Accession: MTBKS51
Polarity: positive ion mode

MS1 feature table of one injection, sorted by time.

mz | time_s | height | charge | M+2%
115.966 | 568 | 3.3e1 | - | -
102.011 | 569 | 3.4e1 | - | -
154.992 | 570 | 5.3e1 | - | -
184.983 | 573 | 3.4e1 | - | -
149.954 | 576 | 3.4e1 | - | -
102.017 | 577 | 3.7e1 | - | -
111.983 | 577 | 4.1e1 | - | -
159.966 | 580 | 3.8e1 | - | -
102.013 | 581 | 3.8e1 | - | -
159.970 | 584 | 3.3e1 | - | -
182.977 | 587 | 4.1e1 | - | -
139.987 | 588 | 3.8e1 | - | -
111.987 | 591 | 3.6e1 | - | -
141.961 | 591 | 8.1e1 | - | -
139.990 | 595 | 3.4e1 | - | -
182.973 | 596 | 4.5e1 | - | -
346.293 | 597 | 4.9e1 | - | -
184.984 | 598 | 3.7e1 | - | -
182.980 | 600 | 4.6e1 | - | -
139.986 | 600 | 3.5e1 | - | -
135.117 | 604 | 4.6e1 | - | -
149.954 | 604 | 3.2e1 | - | -
346.290 | 605 | 9.8e1 | 1 | -
128.953 | 605 | 7.9e1 | - | -
337.235 | 606 | 4.3e1 | - | -
191.181 | 607 | 5.8e1 | - | -
297.237 | 607 | 3.5e1 | - | -
154.987 | 608 | 5.2e1 | - | -
149.956 | 609 | 3.1e1 | - | -
111.985 | 615 | 3.8e1 | - | -
135.121 | 615 | 3.2e1 | - | -
169.979 | 616 | 3.2e1 | - | -
186.958 | 619 | 9.4e1 | - | -
149.953 | 620 | 3.6e1 | - | -
354.286 | 621 | 4.1e1 | - | -
182.976 | 622 | 5.3e1 | - | -
184.985 | 622 | 4.2e1 | - | -
346.293 | 622 | 6.8e1 | - | -
111.982 | 624 | 3.2e1 | - | -
184.986 | 629 | 4.2e1 | - | -
354.277 | 630 | 3.6e1 | - | -
141.960 | 631 | 7.2e1 | - | -
115.964 | 632 | 3.8e1 | - | -
111.523 | 634 | 3.3e1 | - | -
149.955 | 635 | 3.4e1 | - | -
184.982 | 636 | 3.6e1 | - | -
154.991 | 637 | 5.0e1 | - | -
139.990 | 638 | 3.9e1 | - | -
182.980 | 638 | 4.5e1 | - | -
128.953 | 640 | 6.7e1 | - | -
354.286 | 640 | 4.1e1 | - | -
141.959 | 642 | 6.9e1 | - | -
184.987 | 645 | 3.4e1 | - | -
154.991 | 650 | 4.4e1 | - | -
184.986 | 652 | 5.2e1 | - | -
141.961 | 656 | 7.9e1 | - | -
154.990 | 656 | 3.7e1 | - | -
149.953 | 656 | 3.4e1 | - | -
102.014 | 658 | 3.2e1 | - | -
141.965 | 660 | 6.5e1 | - | -
130.968 | 660 | 6.2e1 | - | -
186.960 | 662 | 9.4e1 | - | -
101.070 | 662 | 3.1e1 | - | -
111.982 | 662 | 3.6e1 | - | -
110.019 | 665 | 7.1e1 | - | -
182.979 | 667 | 4.6e1 | - | -
184.983 | 674 | 4.7e1 | - | -
101.072 | 677 | 3.9e1 | - | -
111.523 | 678 | 3.9e1 | - | -
139.989 | 678 | 4.9e1 | - | -
115.966 | 679 | 3.5e1 | - | -
186.959 | 680 | 8.2e1 | - | -
149.954 | 680 | 3.6e1 | - | -
154.991 | 682 | 4.1e1 | - | -
113.964 | 682 | 7.0e1 | - | -
182.977 | 684 | 4.2e1 | - | -
113.965 | 685 | 8.0e1 | - | -
184.987 | 686 | 5.4e1 | - | -
335.276 | 687 | 3.4e1 | - | -
184.984 | 688 | 5.3e1 | - | -
186.960 | 690 | 8.2e1 | - | -
335.273 | 692 | 3.1e1 | - | -
141.962 | 692 | 7.5e1 | - | -
128.953 | 692 | 5.0e1 | - | -
143.964 | 693 | 3.7e1 | - | -
149.956 | 694 | 3.4e1 | - | -
139.990 | 697 | 5.2e1 | - | -
184.989 | 697 | 5.0e1 | - | -
154.992 | 698 | 3.5e1 | - | -
186.964 | 699 | 7.1e1 | - | -
141.959 | 699 | 6.5e1 | - | -
335.277 | 699 | 3.7e1 | - | -
184.985 | 700 | 5.4e1 | - | -
335.273 | 700 | 3.5e1 | - | -
112.518 | 701 | 3.1e1 | - | -
154.987 | 707 | 3.9e1 | - | -
186.964 | 709 | 7.1e1 | - | -
454.361 | 709 | 4.6e1 | - | -
542.421 | 710 | 4.1e1 | - | -
616.452 | 714 | 5.6e1 | - | -
542.413 | 714 | 4.7e1 | - | -
484.374 | 714 | 1.3e2 | - | -
335.275 | 714 | 6.8e1 | - | -
143.961 | 715 | 3.3e1 | - | -
379.303 | 717 | 4.7e1 | - | -
424.346 | 717 | 3.2e1 | - | -
467.351 | 717 | 3.6e1 | - | -
410.340 | 718 | 6.2e1 | - | -
573.422 | 719 | 3.6e1 | - | -
113.967 | 720 | 7.4e1 | 1 | -
139.990 | 720 | 6.1e1 | - | -
423.322 | 720 | 4.3e1 | - | -
572.428 | 721 | 8.4e1 | - | -
410.344 | 721 | 6.2e1 | - | -
485.379 | 722 | 5.2e1 | - | -
441.355 | 722 | 4.4e1 | - | -
586.435 | 722 | 3.5e1 | - | -
399.245 | 722 | 5.8e1 | - | -
184.988 | 722 | 5.8e1 | - | -
542.416 | 723 | 5.6e1 | - | -
186.962 | 724 | 7.4e1 | - | -
410.338 | 725 | 7.4e1 | - | -
423.329 | 725 | 3.9e1 | - | -
454.365 | 725 | 8.3e1 | 1 | -
529.403 | 726 | 5.2e1 | - | -
186.959 | 726 | 5.9e1 | - | -
335.276 | 727 | 8.0e1 | - | -
141.959 | 727 | 5.5e1 | - | -
529.407 | 727 | 4.7e1 | - | -
379.301 | 727 | 7.0e1 | - | -
616.450 | 727 | 5.7e1 | - | -
143.958 | 727 | 3.2e1 | - | -
184.985 | 728 | 7.4e1 | - | -
498.388 | 729 | 6.5e1 | - | -
423.329 | 729 | 4.7e1 | - | -
572.422 | 729 | 9.4e1 | - | -
380.329 | 729 | 4.1e1 | 1 | -
528.399 | 730 | 1.4e2 | - | -
467.350 | 730 | 3.4e1 | - | -
223.989 | 730 | 3.1e1 | - | -
186.964 | 731 | 6.8e1 | - | -
573.430 | 731 | 3.7e1 | 1 | -
396.327 | 731 | 8.5e1 | 1 | -
410.341 | 731 | 8.2e1 | 1 | -
335.279 | 731 | 8.2e1 | - | -
454.367 | 732 | 8.9e1 | - | -
440.349 | 733 | 1.4e2 | - | -
485.377 | 733 | 5.4e1 | - | -
154.990 | 734 | 4.2e1 | - | -
149.954 | 734 | 3.2e1 | - | -
335.275 | 735 | 8.7e1 | - | -
401.283 | 735 | 4.8e1 | - | -
223.990 | 735 | 3.2e1 | - | -
410.346 | 736 | 7.2e1 | - | -
141.962 | 736 | 6.7e1 | - | -
184.988 | 736 | 6.4e1 | - | -
366.317 | 736 | 6.2e1 | - | -
336.288 | 736 | 3.2e1 | - | -
357.258 | 736 | 3.1e1 | - | -
143.962 | 736 | 3.8e1 | - | -
572.425 | 737 | 4.8e1 | - | -
349.290 | 737 | 3.1e1 | - | -
399.247 | 738 | 5.7e1 | - | -
380.324 | 739 | 3.9e1 | - | -
130.971 | 739 | 3.4e1 | - | -
484.379 | 740 | 8.9e1 | - | -
184.986 | 742 | 6.2e1 | - | -
498.386 | 742 | 5.5e1 | - | -
111.521 | 742 | 5.2e1 | - | -
379.302 | 743 | 3.4e1 | - | -
644.476 | 744 | 3.2e1 | - | -
279.159 | 745 | 3.5e1 | - | -
528.406 | 745 | 5.3e1 | - | -
512.406 | 745 | 3.7e1 | - | -
396.328 | 746 | 4.7e1 | 1 | -
498.395 | 746 | 4.0e1 | - | -
143.959 | 746 | 3.8e1 | - | -
101.071 | 747 | 4.1e1 | - | -
335.277 | 748 | 3.5e1 | - | -
572.427 | 749 | 4.7e1 | - | -
600.457 | 749 | 4.4e1 | - | -
140.996 | 749 | 3.6e1 | - | -
468.379 | 751 | 3.2e1 | - | -
158.004 | 753 | 7.6e1 | - | -
184.987 | 753 | 7.5e1 | - | -
115.968 | 753 | 3.7e1 | - | -
223.989 | 753 | 3.2e1 | - | -
440.352 | 754 | 6.3e1 | - | -
498.385 | 755 | 4.5e1 | - | -
205.087 | 755 | 3.9e1 | - | -
141.987 | 756 | 3.6e1 | - | -
335.274 | 756 | 3.5e1 | - | -
128.952 | 756 | 3.3e1 | - | -
182.965 | 757 | 5.5e1 | - | -
468.373 | 758 | 5.2e1 | 1 | -
186.984 | 759 | 3.8e1 | - | -
154.983 | 760 | 5.0e1 | - | -
101.073 | 760 | 4.6e1 | - | -
149.024 | 761 | 1.4e2 | - | -
184.986 | 761 | 8.7e1 | - | -
